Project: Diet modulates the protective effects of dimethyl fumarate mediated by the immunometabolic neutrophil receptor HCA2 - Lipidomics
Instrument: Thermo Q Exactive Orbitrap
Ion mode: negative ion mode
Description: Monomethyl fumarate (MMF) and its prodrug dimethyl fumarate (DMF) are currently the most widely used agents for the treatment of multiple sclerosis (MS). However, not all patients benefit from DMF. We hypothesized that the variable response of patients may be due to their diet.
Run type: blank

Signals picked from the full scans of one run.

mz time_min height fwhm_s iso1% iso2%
861.826 33.05 3.2e4 20 - -
1217.776 33.05 3.1e4 125 - -
659.398 33.07 6.2e4 340 - -
1044.834 33.09 2.9e4 23 - -
640.334 33.13 3.1e4 485 - -
428.070 33.16 6.0e4 404 - -
753.853 33.24 3.1e4 62 - -
1285.766 33.31 3.2e4 11 - -
734.458 33.36 5.3e4 254 - -
668.366 33.36 4.4e4 95 - -
762.490 33.36 4.2e4 132 - -
1305.111 33.36 2.9e4 117 - -
1326.731 33.38 3.1e4 79 - -
1030.818 33.40 3.2e4 167 - -
946.837 33.40 3.2e4 226 - -
1215.802 33.42 2.9e4 101 - -
834.849 33.49 2.9e4 115 - -
380.921 33.54 3.0e4 11 - -
755.747 33.54 2.9e4 197 - -
1071.822 33.58 3.9e4 39 - -
1554.737 33.60 3.3e4 56 - -
1340.746 33.67 3.6e4 46 - -
882.645 33.67 3.3e4 147 - -
784.536 33.67 3.0e4 302 - -
1105.814 33.69 3.5e4 32 - -
753.853 33.69 3.0e4 28 - -
1098.805 33.71 3.7e4 13 - -
1394.715 33.74 3.5e4 19 - -
800.370 33.74 2.8e4 12 - -
1147.815 33.78 2.9e4 59 - -
878.850 33.81 3.5e4 57 - -
954.808 33.81 2.9e4 44 - -
706.809 33.89 3.9e4 53 - -
688.741 33.92 3.0e4 36 - -
570.834 33.96 3.2e4 215 - -
679.397 34.05 4.7e4 244 - -
750.462 34.05 3.1e4 291 - -
686.426 34.07 2.5e5 562 43 14
714.457 34.07 1.8e5 578 - -
648.366 34.07 1.4e5 489 44 -
742.489 34.07 1.4e5 443 49 -
438.098 34.07 1.0e5 563 - -
798.551 34.07 7.5e4 203 - -
728.509 34.07 6.0e4 320 - -
826.583 34.07 5.8e4 452 - -
690.449 34.07 5.7e4 69 - -
771.523 34.07 5.3e4 255 - -
756.541 34.07 5.3e4 123 - -
672.446 34.07 5.0e4 173 - -
701.481 34.07 4.0e4 39 - -
790.521 34.07 3.8e4 98 - -
812.604 34.07 3.4e4 37 - -
701.445 34.07 3.3e4 51 - -
817.557 34.07 3.3e4 386 - -
992.774 34.07 3.2e4 60 - -
670.731 34.21 4.0e4 46 - -
823.736 34.29 3.5e4 44 - -
528.816 34.29 3.1e4 70 - -
1134.795 34.31 3.0e4 43 - -
676.397 34.38 2.3e5 582 - -
678.394 34.38 1.0e5 432 - -
366.869 34.38 9.5e4 225 - -
770.520 34.38 9.3e4 450 - -
585.866 34.38 7.0e4 71 - -
434.857 34.38 6.6e4 157 - -
799.554 34.38 3.9e4 319 - -
722.431 34.38 3.8e4 125 - -
854.614 34.40 4.1e4 256 58 -
760.491 34.43 8.3e4 409 65 -
789.525 34.43 4.0e4 357 - -
918.891 34.43 3.4e4 63 - -
696.397 34.45 3.6e4 267 - -
1032.811 34.52 3.3e4 32 - -
1014.825 34.54 3.7e4 12 - -
934.821 34.65 3.1e4 228 - -
1337.754 34.78 3.8e4 16 - -
1283.787 34.78 3.0e4 57 - -
704.428 34.80 1.8e5 470 - -
658.394 34.80 1.6e5 465 - -
677.400 34.80 1.0e5 487 - -
700.478 34.80 9.3e4 349 - -
788.522 34.80 7.8e4 401 - -
706.426 34.80 7.0e4 539 - -
666.368 34.80 6.8e4 125 - -
650.363 34.80 5.6e4 245 - -
694.399 34.80 5.1e4 555 - -
1305.112 34.80 3.7e4 15 - -
784.572 34.80 3.7e4 161 - -
910.676 34.80 3.1e4 26 - -
1182.959 34.80 2.8e4 99 - -
1277.080 34.83 2.9e4 152 - -
946.837 34.85 3.0e4 122 - -
793.838 34.87 3.1e4 50 - -
507.876 35.00 3.7e4 308 - -
746.512 35.02 3.5e4 443 - -
1124.767 35.02 3.4e4 57 - -
1032.811 35.09 3.0e4 13 - -
810.862 35.09 2.9e4 75 - -
851.092 35.14 2.9e4 154 - -
978.760 35.16 3.9e4 510 - -
991.810 35.16 2.9e4 30 - -
1283.788 35.23 2.9e4 35 - -
673.744 35.23 2.9e4 204 - -
729.512 35.25 3.3e4 461 - -
594.882 35.27 3.0e4 44 - -
488.829 35.35 3.7e4 175 - -
638.821 35.51 4.7e4 446 - -
724.429 35.51 3.1e4 78 - -
643.852 35.56 7.5e4 185 - -
733.463 35.58 6.3e4 488 - -
1098.806 35.60 2.9e4 21 - -
1394.717 35.67 2.8e4 50 - -
581.871 35.82 2.8e4 277 - -
662.418 35.87 3.7e4 43 - -
1250.051 35.92 3.2e4 48 - -
861.828 35.96 3.1e4 40 - -
1340.745 36.00 2.9e4 47 - -
793.840 36.07 3.0e4 6 - -
715.460 36.09 8.4e4 471 - -
705.431 36.11 8.3e4 492 - -
823.735 36.15 3.2e4 121 - -
1154.927 36.15 3.1e4 38 - -
1269.768 36.25 3.3e4 17 - -
657.866 36.29 4.9e4 424 - -
793.839 36.29 3.1e4 20 - -
1182.722 36.31 2.9e4 28 - -
589.879 36.35 3.8e4 367 - -
929.819 36.35 3.0e4 9 - -
575.864 36.38 4.4e4 331 - -
774.796 36.38 3.8e4 54 - -
1114.734 36.38 2.9e4 262 - -
725.853 36.45 5.1e4 153 - -
1082.813 36.45 3.3e4 32 - -
1326.731 36.51 3.0e4 37 - -
1217.777 36.53 3.3e4 65 - -
916.630 36.58 2.8e4 12 - -
352.854 36.67 1.2e5 338 - -
366.906 36.67 5.6e4 18 - -
567.856 36.67 5.5e4 60 - -
503.882 36.67 4.7e4 19 - -
569.854 36.67 3.6e4 15 - -
420.841 36.69 9.3e4 113 - -
772.883 36.69 8.8e4 13 - -
548.942 36.69 6.8e4 42 - -
1394.724 36.69 3.9e4 15 - -
1340.757 36.69 3.0e4 15 - -
588.898 36.75 2.3e6 10 10 3
656.885 36.75 2.2e6 8 9 3
724.873 36.75 1.8e6 10 13 4
520.910 36.75 1.8e6 8 10 2
792.860 36.75 1.6e6 8 13 5
860.848 36.75 1.0e6 10 17 -
996.823 36.75 8.8e5 8 12 -
928.836 36.75 8.7e5 10 15 -
602.914 36.75 8.7e5 10 12 -
738.889 36.75 7.3e5 10 14 -
670.901 36.75 7.2e5 10 12 -
1064.810 36.75 6.9e5 8 20 -
806.876 36.75 6.6e5 10 17 -
534.926 36.75 6.5e5 8 - -
452.923 36.75 6.1e5 8 - -
942.851 36.75 5.7e5 10 - -
1010.839 36.75 5.1e5 8 16 -
874.864 36.75 5.0e5 10 12 -
1132.798 36.75 4.8e5 8 24 13
1200.785 36.75 3.7e5 8 31 -
1078.827 36.75 3.6e5 10 26 -
1268.771 36.75 3.1e5 8 34 -
1214.802 36.75 3.1e5 8 20 -
1037.825 36.75 2.9e5 8 18 -
962.829 36.75 2.8e5 8 - -
1003.832 36.75 2.8e5 8 - -
1146.814 36.75 2.8e5 10 19 -
1030.817 36.75 2.6e5 8 - -
935.843 36.75 2.6e5 8 - -
1336.759 36.75 2.4e5 8 - -
758.866 36.75 2.4e5 8 - -
1282.787 36.75 2.4e5 8 40 -
1404.744 36.75 2.3e5 8 - -
826.853 36.75 2.3e5 8 - -
1105.813 36.75 2.2e5 8 31 -
799.869 36.75 2.2e5 10 - -
1207.792 36.75 2.2e5 8 - -
1098.805 36.75 2.2e5 10 - -
894.842 36.75 2.1e5 8 - -
1071.819 36.75 2.1e5 10 - -
466.938 36.75 2.0e5 8 - -
1173.800 36.75 1.9e5 8 51 -
1241.785 36.75 1.9e5 7 18 -
1309.774 36.75 1.9e5 10 - -
384.935 36.75 1.9e5 11 - -
1418.762 36.75 1.9e5 8 - -
1234.776 36.75 1.8e5 11 - -
1350.776 36.75 1.8e5 8 34 -
901.850 36.75 1.8e5 8 - -
969.838 36.75 1.8e5 8 - -
1472.733 36.75 1.8e5 10 - -
1139.805 36.75 1.8e5 8 - -
833.862 36.75 1.8e5 8 - -
1112.822 36.75 1.6e5 13 - -
1166.792 36.75 1.5e5 8 - -
867.856 36.75 1.5e5 8 - -
1044.833 36.75 1.5e5 13 - -
316.947 36.75 1.4e5 22 - -
616.929 36.75 1.4e5 10 - -
820.893 36.75 1.4e5 35 - -
1554.736 36.75 1.4e5 8 - -
731.880 36.75 1.4e5 8 - -
976.844 36.75 1.3e5 8 - -
1486.751 36.75 1.2e5 10 - -
956.869 36.75 1.2e5 23 - -
684.917 36.75 1.2e5 254 - -
1248.794 36.75 1.2e5 7 - -
1174.298 36.75 1.1e5 14 92 -
1540.721 36.75 1.1e5 8 - -
765.874 36.75 1.1e5 8 - -
888.881 36.75 1.0e5 857 - -
532.019 36.75 1.0e5 10 - -
690.879 36.75 1.0e5 8 - -
997.322 36.75 1.0e5 8 103 -
1065.311 36.75 1.0e5 7 138 -
1438.743 36.75 9.8e4 7 - -
1072.317 36.75 9.7e4 12 - -
895.340 36.75 9.3e4 13 - -
1092.845 36.75 9.1e4 10 - -
1004.334 36.75 9.1e4 14 - -
1302.766 36.75 9.0e4 10 57 -
1378.754 36.75 8.8e4 7 - -
1622.716 36.75 8.7e4 7 - -
458.001 36.75 8.7e4 11 - -
1031.315 36.75 8.4e4 7 - -
1024.856 36.75 8.0e4 96 - -
840.869 36.75 7.6e4 10 - -
1228.809 36.75 7.5e4 8 - -
908.858 36.75 7.3e4 11 - -
1296.804 36.75 7.1e4 14 - -
725.375 36.75 6.8e4 11 - -
1608.712 36.75 6.7e4 7 - -
902.349 36.75 6.7e4 10 - -
697.888 36.75 6.6e4 15 - -
1140.303 36.75 6.5e4 11 - -
383.982 36.75 6.2e4 17 - -
1160.830 36.75 6.2e4 16 - -
606.039 36.75 5.8e4 12 - -
736.829 36.75 5.7e4 8 - -
1344.762 36.75 5.7e4 10 - -
740.848 36.75 5.6e4 14 - -
1412.754 36.75 5.4e4 10 - -
1052.828 36.75 5.2e4 12 - -
1509.720 36.75 5.1e4 10 - -
330.963 36.75 4.5e4 13 - -
766.375 36.75 4.4e4 11 - -
604.872 36.75 4.0e4 17 - -
1209.780 36.75 3.4e4 14 - -
968.817 36.78 6.9e4 5 - -
1226.780 36.78 6.2e4 9 - -
970.826 36.78 6.0e4 17 - -
1036.807 36.78 4.6e4 12 - -
1022.821 36.78 4.6e4 6 - -
876.829 36.78 4.2e4 17 - -
1389.749 36.78 4.1e4 13 - -
1432.776 36.78 3.5e4 10 - -
762.850 36.81 3.1e5 6 - -
626.875 36.81 3.1e5 6 - -
830.838 36.81 2.9e5 6 - -
898.826 36.81 2.5e5 6 16 -
694.863 36.81 2.4e5 6 - -
558.887 36.81 2.0e5 6 - -
966.813 36.81 1.5e5 4 - -
912.842 36.81 1.4e5 4 - -
492.916 36.81 1.2e5 10 - -
844.853 36.81 1.2e5 4 - -
560.903 36.81 9.9e4 11 - -
776.866 36.81 9.9e4 4 - -
918.891 36.81 7.0e4 10 - -
782.915 36.81 6.7e4 10 - -
628.891 36.81 6.6e4 11 - -
850.903 36.81 6.4e4 11 - -
1124.803 36.81 4.9e4 4 - -
902.837 36.83 6.4e4 17 - -
698.874 36.85 1.2e5 10 - -
766.861 36.85 1.2e5 10 - -
834.849 36.85 1.0e5 17 - -
630.887 36.85 8.6e4 17 - -
848.865 36.85 5.5e4 10 - -
780.878 36.85 5.5e4 10 - -
562.899 36.85 3.5e4 7 - -
1374.739 36.85 3.2e4 5 - -
712.891 36.88 4.4e4 8 - -
598.856 36.88 3.1e4 15 - -
650.872 36.90 4.6e4 23 - -
718.858 36.90 4.2e4 30 - -
483.798 36.92 6.0e5 5 - -
469.782 36.92 5.9e5 5 - -
352.854 36.92 3.0e5 5 - -
500.786 36.92 2.9e5 6 - -
366.870 36.92 2.3e5 5 - -
514.801 36.92 2.3e5 6 - -
465.788 36.92 2.2e5 6 - -
498.786 36.92 2.1e5 9 - -
512.801 36.92 1.6e5 6 - -
420.842 36.92 7.0e4 8 - -
553.805 36.92 4.9e4 7 - -
394.891 36.95 3.1e4 11 - -
469.784 37.28 5.2e4 7 - -
469.783 37.55 8.2e4 6 10 -
483.799 37.55 8.1e4 6 13 -
500.787 37.55 3.2e4 8 13 -
413.793 37.55 3.0e4 15 - -
497.815 37.55 2.9e4 11 - -
469.783 37.74 1.0e5 8 - -
483.799 37.74 9.4e4 8 - -
352.855 37.74 5.2e4 8 - -
366.870 37.74 4.4e4 8 - -
498.787 37.74 4.1e4 8 - -
500.787 37.74 4.0e4 8 - -
497.815 37.74 3.4e4 8 - -
413.793 37.74 3.2e4 8 - -
512.802 37.74 3.2e4 8 - -
514.802 37.74 3.0e4 8 - -
